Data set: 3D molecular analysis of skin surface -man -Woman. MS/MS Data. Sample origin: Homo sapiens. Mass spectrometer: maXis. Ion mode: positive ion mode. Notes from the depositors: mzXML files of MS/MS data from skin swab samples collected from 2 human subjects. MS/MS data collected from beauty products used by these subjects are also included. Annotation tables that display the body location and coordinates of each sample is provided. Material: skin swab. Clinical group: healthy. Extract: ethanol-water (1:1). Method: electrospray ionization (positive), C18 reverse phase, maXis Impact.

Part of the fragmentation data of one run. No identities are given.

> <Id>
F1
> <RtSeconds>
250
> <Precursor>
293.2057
m/z (Th)	Relative intensity
125.099	100
171.137	78
251.095	69
135.051	64
140.105	64
160.192	64
200.100	62
291.229	61
141.089	58
199.115	53
253.130	50
273.239	50
98.999	49
258.996	47
166.067	46
237.223	46
197.023	45
266.143	45
275.114	43
291.127	39
261.736	30
273.186	27
255.803	26
260.735	19
157.099	12

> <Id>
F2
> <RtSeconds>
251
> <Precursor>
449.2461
m/z (Th)	Relative intensity
279.147	100
416.233	98
431.235	98
291.185	95
233.130	93
256.116	93
266.108	91
252.131	87
389.189	87
127.075	85
181.089	85
263.123	85
421.663	82
425.161	80
249.115	76
269.044	76
349.206	76
381.189	76
434.034	76
447.226	75
370.210	73
423.226	71
167.069	69
254.011	69
320.121	67
173.090	65
262.136	65
333.065	65

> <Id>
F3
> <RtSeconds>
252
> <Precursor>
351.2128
m/z (Th)	Relative intensity
351.215	100
349.192	23
349.156	11
119.150	5
158.058	5
216.765	5
331.190	5
312.243	4
157.191	4
164.078	4
331.157	4
125.062	4
205.123	4
223.141	4
306.185	4
159.038	4
165.084	4
286.187	4
317.164	4
199.096	4
305.816	4
341.420	4
317.190	3
211.133	3
349.265	3
125.098	3
167.102	3
337.120	3

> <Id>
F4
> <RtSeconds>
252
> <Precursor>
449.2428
m/z (Th)	Relative intensity
431.225	100
381.185	62
318.108	61
292.920	58
227.143	57
241.101	57
147.081	56
172.102	56
225.126	54
275.062	54
447.273	54
333.152	52
408.212	52
203.078	51
219.054	51
411.207	51
165.020	49
174.063	49
417.147	49
277.149	48
279.153	47
305.141	47
223.254	46
339.012	46
397.193	46
447.239	46
275.128	45
311.126	45

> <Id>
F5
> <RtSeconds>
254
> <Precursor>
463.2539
m/z (Th)	Relative intensity
461.264	100
461.206	97
341.012	93
283.751	90
107.132	85
185.112	85
455.197	84
304.116	77
437.237	75
181.904	74
272.112	74
269.139	72
223.093	70
153.094	69
217.076	69
323.151	69
179.101	67
427.244	67
461.315	67
195.100	64
432.166	64
447.257	64
246.090	62
344.258	61
445.184	61
449.237	61
324.150	59
368.271	57

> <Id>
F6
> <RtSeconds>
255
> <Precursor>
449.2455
m/z (Th)	Relative intensity
449.247	100
433.253	47
447.245	36
312.119	34
447.216	33
390.670	32
419.145	31
188.114	30
319.163	30
234.075	29
431.268	29
397.244	28
152.061	27
212.999	26
295.155	26
447.202	25
135.084	25
138.040	25
196.895	25
446.705	25
184.130	24
431.235	23
294.171	23
430.178	23
83.866	22
293.134	22
126.065	21
151.025	21

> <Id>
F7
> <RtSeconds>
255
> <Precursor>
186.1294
m/z (Th)	Relative intensity
163.113	100
145.107	62
96.916	49
99.064	40
146.112	37
163.940	35
127.104	34
126.972	29
164.121	29
165.109	26
170.056	26
157.139	24
148.082	15
169.063	11

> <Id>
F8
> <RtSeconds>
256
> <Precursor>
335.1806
m/z (Th)	Relative intensity
335.185	100
333.169	21
333.210	17
304.161	14
307.255	12
167.071	11
207.094	11
151.076	10
291.128	10
142.077	9
165.073	9
318.218	9
287.286	9
106.002	9
261.151	8
279.153	8
241.073	8
266.059	8
319.185	8
197.130	8
266.143	7
219.107	7
229.118	7
223.132	7
240.234	4
99.906	3

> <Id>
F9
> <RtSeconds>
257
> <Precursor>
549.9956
m/z (Th)	Relative intensity
276.205	100
243.155	92
318.204	87
513.110	86
265.156	84
123.041	81
250.903	81
221.145	79
253.130	76
347.089	75
535.347	75
265.102	73
349.191	73
396.681	73
516.678	73
538.672	73
393.196	71
493.248	71
391.214	68
412.934	67
336.183	65
548.314	65
348.135	63
529.382	63
548.165	63
119.011	62
210.861	62
250.733	62

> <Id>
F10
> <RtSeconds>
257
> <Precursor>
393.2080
m/z (Th)	Relative intensity
391.212	100
391.242	84
308.977	43
372.185	43
279.152	42
332.190	42
277.215	41
335.161	40
279.247	39
301.726	38
323.169	38
181.089	37
296.199	37
366.120	37
125.062	36
99.044	34
151.113	34
211.133	34
255.142	34
273.157	34
275.141	34
109.102	33
111.044	33
347.130	33
209.078	32
255.282	32
325.194	32
249.131	32

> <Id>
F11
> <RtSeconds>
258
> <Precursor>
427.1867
m/z (Th)	Relative intensity
425.212	100
425.248	78
301.087	69
227.740	63
393.232	59
425.289	59
247.134	53
425.157	53
380.126	51
389.229	50
331.118	48
203.067	47
232.854	47
291.168	47
146.105	45
160.120	45
275.095	44
133.065	42
283.001	42
373.127	42
191.104	41
227.125	41
265.138	41
176.033	40
181.126	40
323.055	40
353.171	39
410.108	39

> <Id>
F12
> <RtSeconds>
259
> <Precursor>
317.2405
m/z (Th)	Relative intensity
198.185	100
317.239	37
149.057	29
262.229	26
312.186	23
158.101	20
199.181	18
176.001	17
279.213	17
315.117	17
165.086	16
105.031	15
154.063	15
183.027	15
272.236	13
303.145	12
195.072	10
178.173	10
197.093	9
147.874	2

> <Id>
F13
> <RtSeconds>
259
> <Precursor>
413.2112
m/z (Th)	Relative intensity
191.150	100
405.129	93
194.023	90
352.183	90
121.068	88
355.114	85
410.112	81
212.993	80
256.090	80
207.100	78
359.218	75
397.184	73
295.193	71
393.265	71
346.203	69
245.140	68
211.089	66
411.148	66
123.040	64
358.234	64
411.185	61
411.215	61
129.866	59
393.318	59
238.042	58
245.073	58
273.170	58
327.149	58

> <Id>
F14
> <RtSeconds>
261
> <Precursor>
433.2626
m/z (Th)	Relative intensity
433.258	100
431.199	54
251.162	49
260.147	49
233.116	48
396.244	46
183.103	44
217.076	44
234.097	44
417.265	44
353.821	43
247.102	42
303.748	42
351.690	42
262.916	41
284.986	41
278.090	40
427.149	40
431.235	40
151.034	39
244.167	39
245.138	39
375.212	39
377.208	39
182.850	38
293.133	38
335.180	38
431.272	37

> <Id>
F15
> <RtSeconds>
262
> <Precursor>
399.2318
m/z (Th)	Relative intensity
399.231	100
121.111	46
331.171	40
335.149	39
135.081	38
247.137	37
293.366	36
323.147	36
329.052	36
287.093	35
385.194	35
369.096	35
253.092	33
283.148	33
390.206	32
153.054	31
355.151	31
163.876	31
317.207	31
397.196	31
285.225	30
317.182	29
370.198	29
79.026	28
205.066	28
397.224	28
329.132	27
343.254	27

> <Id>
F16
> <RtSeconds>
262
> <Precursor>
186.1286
m/z (Th)	Relative intensity
163.112	100
145.107	54
127.090	54
99.060	36
181.126	34
115.056	30
139.113	23
163.973	21
128.100	20
184.103	19

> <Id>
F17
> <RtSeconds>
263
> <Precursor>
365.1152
m/z (Th)	Relative intensity
363.211	100
349.239	79
339.202	78
252.173	73
137.064	72
347.229	72
153.061	68
346.162	68
248.117	64
109.125	62
164.080	62
249.156	62
159.111	61
251.152	61
251.176	58
275.200	58
235.106	57
255.116	56
347.178	56
268.105	54
311.315	54
345.133	54
282.117	53
233.930	52
333.199	52
267.121	51
137.092	49
167.074	49

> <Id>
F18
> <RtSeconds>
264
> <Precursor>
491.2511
m/z (Th)	Relative intensity
491.258	100
227.137	81
261.112	80
262.115	80
241.141	59
177.939	56
329.168	56
191.071	54
231.177	54
473.232	54
251.162	53
393.239	53
455.277	53
285.070	52
385.135	52
218.839	49
227.158	49
245.141	49
279.110	49
433.192	49
475.238	49
107.084	48
153.069	48
265.139	48
332.197	48
489.290	46
435.258	45
404.140	44

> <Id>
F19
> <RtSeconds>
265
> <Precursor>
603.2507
m/z (Th)	Relative intensity
365.134	100
261.103	35
331.178	31
137.062	28
207.131	27
532.187	25
333.130	24
455.081	22
184.076	20
207.100	19
518.225	19
601.315	19
262.114	19
285.053	19
290.197	19
363.166	19
370.068	19
381.052	19
547.689	19
599.358	19
511.231	18
341.177	18
583.324	18
601.265	18
359.206	17
438.115	17
489.154	17
583.358	17

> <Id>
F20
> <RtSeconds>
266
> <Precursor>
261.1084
m/z (Th)	Relative intensity
261.112	100
98.965	4
259.074	4
174.197	3
246.109	3
213.121	3
187.005	3
162.088	3
177.118	3
151.076	3
224.112	3
237.214	3
163.118	3
175.147	3
203.876	3
111.048	2
135.119	2
181.944	2
241.098	2
128.159	2
220.092	2
108.030	1
143.047	1

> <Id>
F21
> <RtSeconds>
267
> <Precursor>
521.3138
m/z (Th)	Relative intensity
519.291	100
254.154	97
254.059	94
361.077	89
448.833	87
189.057	81
102.068	76
506.231	76
223.177	74
340.987	74
331.194	69
177.091	67
386.109	67
506.289	67
269.152	64
279.160	64
333.203	64
473.159	64
474.129	64
379.233	63
519.110	63
509.932	61
225.033	60
325.140	60
394.141	60
211.115	59
355.130	59
431.046	59

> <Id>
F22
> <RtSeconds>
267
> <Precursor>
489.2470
m/z (Th)	Relative intensity
325.143	100
261.113	46
489.241	34
138.180	26
323.134	26
393.659	25
179.064	24
132.989	23
485.157	23
207.060	23
101.877	22
218.110	22
249.112	22
293.176	22
395.161	22
487.321	22
190.071	21
295.097	21
154.061	21
191.066	21
373.246	20
455.244	20
107.052	19
108.092	19
203.147	19
487.273	19
251.165	19
291.155	19

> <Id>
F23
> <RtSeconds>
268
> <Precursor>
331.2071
m/z (Th)	Relative intensity
329.201	100
123.049	52
274.086	52
97.899	48
233.155	48
123.078	42
193.093	40
275.732	40
215.096	39
171.101	35
158.976	33
290.876	33
295.135	33
261.111	30
313.179	29
161.005	28
313.102	26
329.136	23
217.972	18
111.097	11

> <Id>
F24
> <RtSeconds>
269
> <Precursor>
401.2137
m/z (Th)	Relative intensity
401.214	100
135.081	37
365.282	35
244.139	32
91.982	28
227.126	28
233.732	28
399.150	28
111.079	27
209.092	27
125.088	26
245.126	26
341.067	26
201.035	25
181.072	25
335.204	24
224.132	23
367.274	22
364.252	21
219.062	20
160.992	19
334.169	19
300.054	18
384.147	18
110.133	18
399.114	16
399.086	16
357.172	12

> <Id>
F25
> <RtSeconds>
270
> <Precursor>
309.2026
m/z (Th)	Relative intensity
307.189	100
151.115	57
183.828	45
212.871	45
209.147	42
239.139	41
293.204	41
185.139	40
262.222	40
121.065	39
175.110	37
233.154	37
161.057	35
193.081	35
183.022	34
197.185	34
251.047	33
275.203	32
307.163	32
147.078	31
84.914	30
165.127	29
292.201	29
295.093	29
163.079	28
190.098	24
193.009	22
197.118	16

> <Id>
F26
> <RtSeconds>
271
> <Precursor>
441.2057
m/z (Th)	Relative intensity
441.211	100
279.206	30
204.180	29
235.129	27
155.104	26
135.116	24
325.139	22
261.110	21
219.133	21
439.263	21
326.166	20
119.048	20
276.241	20
314.056	20
109.069	19
251.161	18
421.295	18
439.222	18
346.106	17
399.134	17
147.045	17
438.279	17
370.255	16
381.184	16
291.120	16
359.180	16
403.152	16
403.284	16

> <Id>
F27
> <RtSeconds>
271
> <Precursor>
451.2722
m/z (Th)	Relative intensity
451.269	100
449.248	33
335.184	23
261.109	21
318.182	15
193.079	14
433.256	14
235.088	14
169.866	13
191.148	13
410.732	13
311.181	12
318.214	12
123.082	12
293.175	12
211.132	12
183.100	11
293.137	11
104.025	11
305.092	11
309.177	11
349.210	11
446.797	11
449.161	11
336.190	11
303.127	11
365.198	11
393.227	11

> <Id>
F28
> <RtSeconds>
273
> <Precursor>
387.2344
m/z (Th)	Relative intensity
387.234	100
257.167	57
340.013	56
286.123	53
249.080	52
227.121	48
183.103	47
351.257	47
217.079	46
115.058	45
247.149	45
223.096	43
351.183	43
109.067	42
161.098	41
316.088	41
385.237	39
94.061	37
125.102	37
207.062	37
265.163	37
298.134	37
367.160	36
153.091	35
163.074	35
258.097	35
167.063	34
295.035	33

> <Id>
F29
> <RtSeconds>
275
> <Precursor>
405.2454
m/z (Th)	Relative intensity
387.240	100
388.240	31
245.140	29
171.099	20
217.143	19
125.097	15
369.231	15
259.202	14
217.185	14
369.268	13
285.034	13
317.108	13
190.068	12
151.037	12
218.154	11
293.206	11
370.233	11
273.098	10
403.201	10
176.102	10
179.001	10
271.141	10
211.130	10
238.165	9
353.302	9
371.222	9
199.136	9
202.974	9

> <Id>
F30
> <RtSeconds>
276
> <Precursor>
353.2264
m/z (Th)	Relative intensity
353.230	100
97.093	30
167.074	30
351.170	29
101.057	28
151.076	26
226.957	26
299.215	26
351.208	26
219.119	25
211.087	24
301.219	24
312.061	24
191.137	24
315.148	22
322.122	21
139.083	21
149.936	19
307.057	19
295.016	18
151.037	18
189.104	17
251.153	15
333.258	15
334.200	13
347.698	10
347.750	10
95.084	9

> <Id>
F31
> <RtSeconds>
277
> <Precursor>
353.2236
m/z (Th)	Relative intensity
351.219	100
353.229	85
295.104	23
226.040	23
248.086	23
350.188	23
212.094	22
211.092	20
158.850	20
165.084	20
311.234	20
281.252	19
159.926	19
259.202	19
285.245	19
294.086	19
333.203	19
151.835	18
319.224	18
195.131	17
285.107	17
224.105	17
312.890	17
264.160	17
290.147	17
283.135	16
351.101	16
211.158	15

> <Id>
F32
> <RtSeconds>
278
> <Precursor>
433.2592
m/z (Th)	Relative intensity
431.227	100
158.111	97
261.115	85
137.937	78
181.054	78
288.150	77
191.065	72
271.154	68
305.207	68
345.208	67
209.116	65
385.175	65
403.169	63
208.069	62
231.053	62
249.140	62
395.220	62
398.264	62
415.243	62
431.190	62
182.097	60
295.234	57
415.369	57
141.090	55
268.164	55
238.061	53
277.205	53
317.165	50

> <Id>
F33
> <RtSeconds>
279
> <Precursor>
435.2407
m/z (Th)	Relative intensity
417.260	100
433.250	99
347.217	76
395.141	70
113.925	57
163.146	57
235.198	53
346.133	51
433.208	49
293.203	48
259.070	47
179.123	46
303.193	45
227.131	44
367.981	44
291.191	43
341.251	43
195.125	42
321.126	42
335.175	40
163.075	39
185.104	39
254.056	39
361.190	39
415.255	39
198.841	38
385.311	38
368.454	37

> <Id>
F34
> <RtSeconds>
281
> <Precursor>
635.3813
m/z (Th)	Relative intensity
633.377	100
215.031	86
566.196	81
193.082	77
521.167	77
349.194	75
359.143	75
337.208	72
471.191	72
601.247	71
360.188	70
97.066	68
321.201	67
335.223	67
167.072	65
377.159	65
477.281	64
565.344	64
633.317	64
220.149	62
605.216	62
291.124	59
397.221	59
445.260	59
581.361	58
158.928	57
200.844	57
216.069	55

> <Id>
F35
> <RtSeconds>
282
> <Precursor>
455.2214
m/z (Th)	Relative intensity
455.225	100
263.122	3
388.074	3
425.321	3
229.142	3
267.157	3
239.755	3
432.157	2
352.176	2
453.276	2
453.491	2
235.135	2
289.185	2
355.103	2
224.743	2
183.103	2
211.081	2
215.086	2
253.716	2
267.118	2
297.152	2
376.946	2
173.101	2
331.128	2
86.931	2
213.004	2
317.125	2
335.211	2

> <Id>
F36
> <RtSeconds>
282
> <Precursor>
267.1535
m/z (Th)	Relative intensity
267.157	100
238.143	24
109.023	24
173.009	24
192.118	23
153.091	22
174.089	21
121.100	21
147.076	19
265.121	18
265.160	18
221.195	14
227.182	9

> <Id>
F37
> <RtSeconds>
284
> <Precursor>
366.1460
m/z (Th)	Relative intensity
308.162	100
191.128	85
364.388	82
296.192	80
195.105	79
351.175	79
75.004	67
332.160	67
106.139	66
218.118	66
350.690	64
252.136	62
313.185	61
361.287	61
312.101	59
364.214	59
310.174	57
258.148	56
329.171	56
256.090	54
265.192	54
309.172	52
364.442	52
84.072	49
349.190	48
275.203	46
308.906	46
347.240	46

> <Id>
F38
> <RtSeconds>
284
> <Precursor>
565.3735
m/z (Th)	Relative intensity
563.348	100
545.325	22
353.091	21
547.355	21
205.082	18
337.200	18
227.127	18
233.081	18
431.218	18
213.039	17
279.126	17
414.285	17
477.210	17
223.089	17
491.257	17
522.952	17
338.107	16
433.217	16
449.232	16
510.601	16
286.079	16
344.120	16
408.187	16
448.229	16
476.184	16
549.320	16
561.308	16
184.068	15

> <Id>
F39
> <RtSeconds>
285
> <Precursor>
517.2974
m/z (Th)	Relative intensity
181.048	100
193.084	92
233.078	85
326.087	83
227.133	82
477.197	82
441.157	78
506.229	78
122.039	75
249.111	73
515.363	73
307.181	72
514.254	72
377.235	70
439.152	70
496.151	70
515.234	70
289.140	68
141.047	65
179.069	65
328.153	65
498.236	65
373.895	63
231.146	62
337.119	62
275.157	60
317.210	60
420.111	60

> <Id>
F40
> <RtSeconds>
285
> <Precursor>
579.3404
m/z (Th)	Relative intensity
577.328	100
579.346	99
272.095	34
325.193	33
291.150	31
261.109	31
291.113	31
520.229	31
577.388	30
365.244	29
147.113	28
209.078	27
309.168	27
545.380	26
195.105	25
236.089	25
518.669	25
308.193	24
407.013	24
203.103	23
226.956	23
411.240	23
131.084	22
289.170	22
399.137	22
191.032	22
435.211	22
437.251	22

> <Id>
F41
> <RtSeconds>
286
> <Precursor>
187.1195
m/z (Th)	Relative intensity
187.120	100
110.945	36
145.103	35
163.950	32
133.067	24
101.965	23
149.094	20
143.950	15

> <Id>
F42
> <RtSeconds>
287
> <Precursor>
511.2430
m/z (Th)	Relative intensity
509.275	100
339.136	78
499.166	76
338.005	75
509.228	74
103.057	72
125.094	72
176.096	68
292.072	68
418.143	68
334.203	66
451.230	66
416.192	65
468.240	65
401.655	63
326.156	60
385.081	59
432.840	59
247.087	57
356.116	57
196.080	54
144.849	53
291.171	51
358.942	51
143.104	50
475.312	50
106.918	49
305.137	49

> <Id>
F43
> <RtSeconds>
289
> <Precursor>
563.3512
m/z (Th)	Relative intensity
300.148	100
381.151	97
337.107	86
251.067	82
335.237	82
237.137	81
294.137	81
226.951	79
165.130	77
185.140	75
263.869	75
291.134	75
493.318	75
181.054	74
479.148	74
561.348	74
234.152	72
251.171	72
365.234	72
339.053	68
511.219	67
337.153	65
279.157	63
307.189	63
310.905	63
323.187	63
275.237	61
363.179	61

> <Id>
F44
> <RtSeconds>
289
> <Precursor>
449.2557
m/z (Th)	Relative intensity
449.250	100
447.196	46
277.185	32
199.077	31
447.238	31
333.142	27
337.117	27
314.188	27
327.178	27
429.226	27
263.171	26
218.119	26
338.192	26
266.875	25
97.070	24
157.017	24
195.081	24
401.221	24
249.106	23
413.299	23
415.222	23
135.082	23
291.153	23
307.189	23
107.970	22
133.104	21
243.161	21
235.146	21

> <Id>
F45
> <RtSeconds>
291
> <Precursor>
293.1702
m/z (Th)	Relative intensity
291.156	100
275.210	57
238.076	56
274.214	55
235.009	53
181.048	49
225.140	47
121.100	44
158.966	44
174.084	42
291.184	42
231.144	36
265.264	36
293.172	36
217.044	35
277.175	34
157.099	33
277.215	33
270.859	31
211.135	28
273.193	25

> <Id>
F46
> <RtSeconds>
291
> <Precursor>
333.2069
m/z (Th)	Relative intensity
331.197	100
161.096	73
247.268	68
263.206	64
205.057	61
295.244	60
207.097	58
296.240	57
317.218	57
331.150	55
105.070	53
185.118	49
278.303	49
167.071	48
135.051	47
195.142	47
217.088	42
105.031	38
115.033	38
201.148	27
206.839	27
205.086	26
234.042	22
313.817	6

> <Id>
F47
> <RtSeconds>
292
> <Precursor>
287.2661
m/z (Th)	Relative intensity
226.217	100
243.108	51
209.046	43
216.964	42
219.175	42
158.128	40
172.011	40
189.128	39
201.021	38
285.272	34
129.073	29
199.054	29
219.098	28
271.239	24
285.218	24
105.031	18
216.200	16
174.952	4

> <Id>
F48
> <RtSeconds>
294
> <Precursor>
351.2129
m/z (Th)	Relative intensity
351.216	100
349.195	55
103.056	32
123.038	31
217.109	29
119.016	26
139.083	23
246.153	23
307.116	23
119.111	23
127.044	23
334.196	23
227.203	22
349.154	21
125.104	21
291.923	21
223.121	20
211.170	19
153.086	19
248.080	19
349.239	17
154.993	14
303.860	9
295.162	7
93.070	7
179.075	6

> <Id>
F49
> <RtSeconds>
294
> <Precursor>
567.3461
m/z (Th)	Relative intensity
565.358	100
559.463	44
231.129	40
511.160	40
227.197	37
549.317	36
233.769	35
452.259	34
552.812	34
165.104	33
399.191	33
553.332	32
189.087	31
261.106	30
408.261	30
508.145	30
230.056	29
370.145	29
383.209	29
561.182	29
428.146	28
367.214	27
523.305	27
107.046	25
236.081	25
362.167	25
392.435	25
151.064	25

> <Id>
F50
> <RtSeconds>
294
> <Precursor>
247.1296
m/z (Th)	Relative intensity
247.132	100
245.102	22
135.055	21
155.850	11
207.017	10
135.022	10
239.143	10
184.004	9
235.962	9
245.155	9
200.055	9
199.068	9
221.945	8
171.099	8
176.091	7
121.066	7
165.122	7
227.092	7
229.996	6
109.059	5
217.027	5
204.135	4
242.119	4
92.084	4
113.056	2
234.988	2

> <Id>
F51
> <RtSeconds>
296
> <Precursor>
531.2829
m/z (Th)	Relative intensity
511.673	100
338.884	95
184.071	91
245.108	91
487.374	91
115.080	89
239.938	89
141.052	87
333.193	87
347.059	87
215.182	85
416.250	85
529.262	85
259.052	84
321.229	84
389.193	84
473.311	84
190.126	82
111.044	80
249.185	80
209.119	78
253.070	78
268.148	78
327.149	78
345.148	78
517.316	78
529.287	78
531.284	78
